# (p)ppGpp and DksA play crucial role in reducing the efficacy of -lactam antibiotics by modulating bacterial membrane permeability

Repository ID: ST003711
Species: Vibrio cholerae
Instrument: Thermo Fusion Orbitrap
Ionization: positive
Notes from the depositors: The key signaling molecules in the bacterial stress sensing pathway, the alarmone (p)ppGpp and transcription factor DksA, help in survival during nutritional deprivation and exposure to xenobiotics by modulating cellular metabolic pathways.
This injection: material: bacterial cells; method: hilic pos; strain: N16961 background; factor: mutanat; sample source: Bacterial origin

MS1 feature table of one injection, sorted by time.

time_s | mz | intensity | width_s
219 | 819.3629 | 6.0e3 | 9
219 | 361.1396 | 5.5e3 | 11
219 | 444.4049 | 4.9e3 | 14
219 | 508.8598 | 4.8e3 | 7
220 | 153.0407 | 4.2e4 | 14
220 | 360.9947 | 3.4e4 | 11
220 | 210.0760 | 1.7e4 | 25
220 | 233.1496 | 1.4e4 | 11
220 | 314.0917 | 9.8e3 | 25
220 | 381.2173 | 8.4e3 | 44
220 | 359.9835 | 6.6e3 | 149
220 | 394.3468 | 5.2e3 | 30
220 | 236.9152 | 5.2e3 | 44
222 | 458.0935 | 2.2e4 | 11
222 | 82.0527 | 1.4e4 | 172
222 | 307.0648 | 9.4e3 | 12
222 | 146.0812 | 8.7e3 | 44
224 | 420.1375 | 1.7e4 | 11
224 | 216.1595 | 6.3e3 | 25
224 | 691.5101 | 5.7e3 | 21
224 | 511.1941 | 4.9e3 | 30
226 | 752.9287 | 6.3e4 | 5
226 | 775.8552 | 6.0e4 | 5
226 | 473.2647 | 5.4e4 | 7
226 | 777.8522 | 4.7e4 | 7
226 | 415.2117 | 4.7e4 | 7
226 | 773.8580 | 4.5e4 | 5
226 | 758.9200 | 4.1e4 | 7
226 | 796.7845 | 3.8e4 | 9
226 | 453.1676 | 3.8e4 | 9
226 | 794.7873 | 3.3e4 | 7
226 | 798.7817 | 3.3e4 | 9
226 | 738.5282 | 3.0e4 | 9
226 | 779.8496 | 3.0e4 | 9
226 | 304.2999 | 2.9e4 | 7
226 | 274.2741 | 2.7e4 | 14
226 | 817.7139 | 2.5e4 | 9
226 | 268.1041 | 2.4e4 | 12
226 | 800.7791 | 2.2e4 | 7
226 | 771.8612 | 2.1e4 | 14
